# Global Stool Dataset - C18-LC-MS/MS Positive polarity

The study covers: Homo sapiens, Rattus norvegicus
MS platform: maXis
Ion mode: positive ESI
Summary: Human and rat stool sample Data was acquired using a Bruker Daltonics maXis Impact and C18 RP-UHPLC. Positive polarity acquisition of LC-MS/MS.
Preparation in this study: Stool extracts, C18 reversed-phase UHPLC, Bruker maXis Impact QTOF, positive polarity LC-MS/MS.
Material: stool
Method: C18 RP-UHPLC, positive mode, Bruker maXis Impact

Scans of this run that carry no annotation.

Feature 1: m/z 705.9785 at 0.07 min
<moz>705.976 602.024 644.006 517.996 582.021 685.979 465.849 483.854 420.364 637.074</moz>
<ab>999 711 352 181 173 160 156 149 145 145</ab>

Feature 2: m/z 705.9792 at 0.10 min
<moz>705.984 602.020 644.009 582.005 494.800 496.008 627.989 254.925 539.999 513.891</moz>
<ab>999 639 343 256 161 146 135 129 129 127</ab>

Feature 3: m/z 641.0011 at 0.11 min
<moz>602.022 518.003 562.003 603.025 624.044 268.933 521.999 186.960 422.765 440.838</moz>
<ab>999 147 140 139 113 111 111 110 110 108</ab>

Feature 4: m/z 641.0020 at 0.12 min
<moz>602.026 582.020 637.968 603.017 334.411 464.357 394.974 425.972 523.754 469.797</moz>
<ab>999 316 295 274 235 235 220 220 220 210</ab>

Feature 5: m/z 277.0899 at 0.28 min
<moz>277.089 191.085 152.057 180.069 125.071 112.087 124.990 114.060 137.041 191.025</moz>
<ab>999 140 117 116 108 106 105 101 100 98</ab>

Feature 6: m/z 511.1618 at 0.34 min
<moz>511.160 277.089 293.052 199.829 367.132 187.023 166.012 172.021 454.479 198.121</moz>
<ab>999 265 95 85 79 78 75 75 75 74</ab>

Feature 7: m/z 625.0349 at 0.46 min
<moz>622.029 623.031 540.005 477.989 393.968 558.014 541.008 455.985 475.992 331.953</moz>
<ab>999 311 140 55 45 41 35 31 29 26</ab>

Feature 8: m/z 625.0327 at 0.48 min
<moz>622.028 623.031 540.005 477.989 558.016 393.971 541.007 475.992 331.953 415.970</moz>
<ab>999 334 155 57 50 39 35 35 26 26</ab>

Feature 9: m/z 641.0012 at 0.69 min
<moz>602.024 211.024 244.004 430.716 324.073 308.981 103.039 540.012 240.242 253.980</moz>
<ab>999 267 267 264 237 224 201 201 191 191</ab>

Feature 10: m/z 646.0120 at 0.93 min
<moz>644.009 497.133 607.149 222.983 294.017 622.027 334.935 644.237 551.919 489.815</moz>
<ab>999 140 125 120 120 109 106 106 99 94</ab>

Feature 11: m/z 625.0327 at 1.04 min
<moz>622.028 623.031 540.005 477.987 393.970 558.015 541.007 475.993 455.987 413.976</moz>
<ab>999 321 134 71 48 46 38 32 31 28</ab>

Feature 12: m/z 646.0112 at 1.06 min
<moz>644.009 646.017 512.923 642.021 127.050 422.744 255.055 550.206 456.002 258.892</moz>
<ab>999 117 92 89 79 72 65 64 63 61</ab>

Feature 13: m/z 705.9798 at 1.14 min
<moz>705.975 602.025 644.007 622.031 685.975 582.004 384.155 84.962 495.844 593.898</moz>
<ab>999 836 293 195 195 172 153 144 138 136</ab>

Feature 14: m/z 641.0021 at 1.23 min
<moz>602.018 582.018 194.946 604.019 407.923 540.997 457.992 519.998 358.047 533.683</moz>
<ab>999 214 211 208 197 197 192 181 178 172</ab>

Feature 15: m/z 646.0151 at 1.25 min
<moz>644.010 624.143 217.959 462.833 468.036 256.999 482.813 196.955 389.744 602.018</moz>
<ab>999 111 106 95 93 92 92 87 87 82</ab>

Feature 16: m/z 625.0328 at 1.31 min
<moz>622.028 623.031 540.004 477.988 558.016 393.969 475.992 455.987 541.007 415.973</moz>
<ab>999 369 138 62 49 48 39 37 30 25</ab>

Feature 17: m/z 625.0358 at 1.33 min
<moz>622.028 623.030 540.004 477.987 393.969 558.014 475.992 541.005 455.985 413.975</moz>
<ab>999 353 147 58 46 46 42 36 31 27</ab>

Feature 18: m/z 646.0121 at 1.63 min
<moz>644.012 423.714 489.010 167.864 602.019 559.916 329.185 474.826 569.824 350.372</moz>
<ab>999 118 118 116 107 105 104 97 97 95</ab>

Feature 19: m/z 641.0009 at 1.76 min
<moz>602.023 254.928 604.033 518.003 242.940 478.733 446.517 314.947 603.024 465.832</moz>
<ab>999 275 227 222 200 195 192 179 179 163</ab>

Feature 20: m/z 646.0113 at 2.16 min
<moz>644.011 153.059 623.036 516.188 559.041 414.090 478.777 513.751 262.893 259.126</moz>
<ab>999 101 100 95 92 89 87 87 86 81</ab>

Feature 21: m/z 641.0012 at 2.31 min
<moz>602.021 413.981 622.017 540.000 582.015 319.003 440.872 518.011 603.027 130.085</moz>
<ab>999 162 147 137 135 122 120 115 109 105</ab>

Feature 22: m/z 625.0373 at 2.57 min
<moz>622.028 623.031 540.005 477.988 558.013 475.992 393.970 541.008 455.987 415.972</moz>
<ab>999 324 156 65 55 45 43 42 29 23</ab>

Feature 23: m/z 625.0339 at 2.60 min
<moz>622.029 623.031 540.005 477.987 558.015 455.987 541.006 475.994 393.970 413.976</moz>
<ab>999 309 138 64 43 40 38 37 33 31</ab>

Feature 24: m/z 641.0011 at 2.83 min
<moz>602.023 603.033 518.005 582.018 112.056 168.004 506.616 129.107 411.989 622.031</moz>
<ab>999 272 229 214 192 175 175 173 173 166</ab>

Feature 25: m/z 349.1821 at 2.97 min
<moz>349.181 130.065 136.063 144.072 184.039 236.021 301.972 175.001 218.047 198.096</moz>
<ab>999 205 134 134 129 127 125 124 122 115</ab>

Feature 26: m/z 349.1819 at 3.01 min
<moz>349.183 172.992 235.955 206.240 287.889 347.167 170.086 244.128 229.009 203.133</moz>
<ab>999 101 99 96 92 90 84 84 83 80</ab>

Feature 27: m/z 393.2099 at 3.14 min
<moz>393.209 183.111 247.935 216.091 86.063 300.112 263.968 318.141 172.104 309.152</moz>
<ab>999 226 216 193 166 166 160 156 149 147</ab>

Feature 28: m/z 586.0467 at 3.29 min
<moz>558.013 586.040 219.152 140.150 84.085 539.990 101.956 447.387 352.975 294.082</moz>
<ab>999 242 177 164 160 151 145 141 133 132</ab>

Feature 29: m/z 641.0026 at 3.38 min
<moz>602.019 101.061 299.001 392.441 219.032 223.120 538.005 409.455 604.025 629.304</moz>
<ab>999 152 129 129 124 122 119 115 115 112</ab>

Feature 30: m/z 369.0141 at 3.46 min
<moz>247.932 311.947 100.973 341.234 254.932 342.966 250.164 269.938 257.241 297.990</moz>
<ab>999 975 831 703 655 639 616 591 583 583</ab>

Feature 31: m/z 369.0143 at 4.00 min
<moz>267.174 255.078 346.180 119.088 311.943 163.032 212.111 297.131 119.002 181.941</moz>
<ab>999 958 896 834 762 741 700 690 669 659</ab>

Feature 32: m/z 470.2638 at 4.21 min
<moz>345.180 470.263 166.084 346.183 180.101 285.160 347.180 378.928 172.095 286.178</moz>
<ab>999 533 196 185 152 125 86 67 63 60</ab>

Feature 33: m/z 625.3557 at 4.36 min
<moz>622.028 623.030 540.005 477.988 475.992 558.017 455.986 541.009 413.975 393.970</moz>
<ab>999 286 142 60 41 36 33 32 27 25</ab>

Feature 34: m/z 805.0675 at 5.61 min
<moz>413.265 415.281 357.279 449.256 414.267 358.282 416.284 431.245 450.261 787.511</moz>
<ab>999 984 833 401 271 268 194 193 92 64</ab>

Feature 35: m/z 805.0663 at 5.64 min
<moz>415.282 413.265 449.253 357.278 414.269 431.275 416.286 358.282 355.262 135.124</moz>
<ab>999 485 266 223 178 137 131 116 109 91</ab>

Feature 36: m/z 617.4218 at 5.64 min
<moz>315.165 540.004 202.084 148.074 475.995 393.969 327.168 455.988 477.985 351.966</moz>
<ab>999 634 546 340 330 242 240 220 217 182</ab>

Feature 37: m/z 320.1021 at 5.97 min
<moz>252.116 176.142 254.112 253.117 134.096 160.107 133.097 313.168 150.971 204.073</moz>
<ab>999 475 404 223 195 185 165 156 137 132</ab>

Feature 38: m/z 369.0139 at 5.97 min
<moz>268.263 269.270 100.971 325.258 309.100 211.203 133.957 245.148 247.929 85.103</moz>
<ab>999 183 124 121 114 113 103 102 102 99</ab>

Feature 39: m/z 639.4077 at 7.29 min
<moz>639.406 553.298 582.020 602.021 542.367 237.079 154.180 370.868 508.914 479.216</moz>
<ab>999 158 138 116 106 103 96 83 76 73</ab>

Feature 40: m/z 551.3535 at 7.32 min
<moz>551.353 171.065 293.898 156.978 549.316 425.205 130.085 214.120 207.008 157.052</moz>
<ab>999 108 59 57 57 56 54 52 51 51</ab>

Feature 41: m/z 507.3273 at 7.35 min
<moz>507.327 431.247 254.097 112.054 171.061 302.152 338.214 283.906 160.925 183.120</moz>
<ab>999 87 75 74 74 70 69 68 64 64</ab>

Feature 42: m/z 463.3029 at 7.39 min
<moz>463.303 149.096 87.049 172.097 342.966 171.979 417.439 131.025 128.953 304.750</moz>
<ab>999 149 139 115 113 110 107 103 100 100</ab>

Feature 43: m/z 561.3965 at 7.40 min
<moz>561.392 161.132 182.964 333.968 103.040 441.904 289.132 483.911 193.976 247.020</moz>
<ab>999 254 178 141 139 137 135 125 117 115</ab>

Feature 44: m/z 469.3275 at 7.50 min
<moz>469.328 357.230 444.235 165.096 216.995 313.851 268.181 340.019 187.007 211.137</moz>
<ab>999 111 64 57 53 53 52 52 50 50</ab>

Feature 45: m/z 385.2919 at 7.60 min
<moz>385.293 324.322 97.993 109.104 115.043 327.194 326.094 200.147 383.305 159.117</moz>
<ab>999 195 116 104 104 104 101 98 95 93</ab>

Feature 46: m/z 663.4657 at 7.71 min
<moz>663.463 80.947 397.808 262.874 398.875 89.055 303.003 286.902 424.471 384.865</moz>
<ab>999 122 116 110 109 105 102 100 97 93</ab>

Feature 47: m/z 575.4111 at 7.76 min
<moz>575.412 107.056 363.993 301.140 384.081 528.986 401.102 256.976 387.945 295.003</moz>
<ab>999 61 60 55 53 49 49 47 47 46</ab>

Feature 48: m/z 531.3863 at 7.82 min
<moz>531.385 448.073 497.316 156.948 259.020 443.311 107.971 175.085 423.084 316.873</moz>
<ab>999 166 123 118 110 110 105 98 97 95</ab>

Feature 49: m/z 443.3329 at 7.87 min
<moz>443.335 91.968 208.970 245.226 163.892 165.132 182.088 226.100 95.088 179.006</moz>
<ab>999 107 101 101 97 97 97 97 95 93</ab>

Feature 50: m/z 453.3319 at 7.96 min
<moz>453.334 178.998 309.180 191.181 354.767 162.975 275.933 175.091 111.079 161.020</moz>
<ab>999 162 154 119 118 116 116 109 105 102</ab>

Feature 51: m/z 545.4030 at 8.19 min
<moz>545.401 257.104 261.185 221.123 134.090 252.111 450.146 115.024 103.003 359.942</moz>
<ab>999 105 102 92 91 89 89 86 85 83</ab>

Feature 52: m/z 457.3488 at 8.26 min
<moz>457.349 130.089 268.262 164.920 425.078 233.156 282.167 169.152 232.067 257.123</moz>
<ab>999 87 77 74 73 69 64 62 62 61</ab>

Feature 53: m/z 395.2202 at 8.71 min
<moz>174.991 189.006 170.994 173.010 176.985 185.010 167.037 158.992 313.169 351.187</moz>
<ab>999 720 436 423 396 383 328 303 297 293</ab>

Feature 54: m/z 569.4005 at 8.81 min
<moz>569.403 184.891 331.021 336.984 430.754 284.298 317.206 564.074 156.067 254.284</moz>
<ab>999 166 97 95 88 83 80 80 77 77</ab>

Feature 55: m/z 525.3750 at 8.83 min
<moz>525.374 523.599 522.592 237.894 134.099 260.870 208.960 190.046 192.103 323.165</moz>
<ab>999 75 65 62 54 53 48 47 46 46</ab>

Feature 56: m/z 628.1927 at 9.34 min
<moz>355.070 223.062 356.071 225.044 299.062 285.010 357.068 286.006 429.091 281.050</moz>
<ab>999 773 508 425 397 381 275 242 225 198</ab>

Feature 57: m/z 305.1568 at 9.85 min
<moz>305.156 233.903 109.075 232.128 94.033 172.016 162.105 175.096 303.138 231.135</moz>
<ab>999 160 156 130 120 116 114 111 109 107</ab>

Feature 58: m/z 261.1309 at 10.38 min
<moz>261.129 115.964 103.056 151.108 164.109 177.102 102.049 224.137 109.077 134.026</moz>
<ab>999 167 123 115 109 109 107 107 106 104</ab>

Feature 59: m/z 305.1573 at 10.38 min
<moz>305.157 303.144 170.058 95.069 205.111 216.155 225.103 138.124 285.294 222.106</moz>
<ab>999 270 149 145 111 110 110 106 103 101</ab>

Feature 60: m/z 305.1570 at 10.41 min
<moz>305.157 303.141 109.079 145.091 182.126 139.109 147.047 235.896 150.090 239.141</moz>
<ab>999 173 110 103 100 96 93 92 87 87</ab>

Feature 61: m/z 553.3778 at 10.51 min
<moz>313.174 553.378 314.178 263.193 315.173 551.354 312.165 526.273 313.220 227.128</moz>
<ab>999 496 203 110 108 71 43 29 27 26</ab>

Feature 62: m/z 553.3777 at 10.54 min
<moz>313.174 553.373 314.176 263.195 315.171 223.057 551.342 87.042 234.099 259.047</moz>
<ab>999 541 309 214 127 118 98 82 74 70</ab>

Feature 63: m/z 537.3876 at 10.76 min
<moz>537.390 282.281 464.267 425.209 310.300 300.279 336.805 334.230 535.319 411.409</moz>
<ab>999 137 115 113 89 87 87 80 80 76</ab>

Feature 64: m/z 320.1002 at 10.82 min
<moz>252.113 176.143 254.111 253.118 276.119 133.086 134.093 144.078 286.102 153.105</moz>
<ab>999 666 366 233 156 152 139 130 116 103</ab>

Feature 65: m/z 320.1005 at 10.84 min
<moz>252.114 176.140 254.110 253.112 158.096 136.118 121.089 177.140 216.096 134.101</moz>
<ab>999 470 355 249 219 125 120 112 112 104</ab>

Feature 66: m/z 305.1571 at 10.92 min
<moz>305.157 303.138 171.088 215.157 170.029 112.902 172.118 189.164 250.145 166.017</moz>
<ab>999 155 112 111 102 98 95 87 86 83</ab>

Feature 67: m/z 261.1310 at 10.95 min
<moz>261.130 176.112 201.111 148.121 219.116 124.114 174.095 183.110 134.073 245.186</moz>
<ab>999 220 160 143 139 136 134 132 128 128</ab>

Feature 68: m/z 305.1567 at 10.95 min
<moz>305.158 303.143 263.058 119.092 113.062 173.126 291.137 303.256 215.110 275.108</moz>
<ab>999 201 135 119 116 113 102 102 97 96</ab>

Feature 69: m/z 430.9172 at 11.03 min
<moz>158.966 90.977 226.953 268.061 159.967 429.244 124.091 365.192 429.337 108.991</moz>
<ab>999 857 850 146 95 86 70 69 68 66</ab>
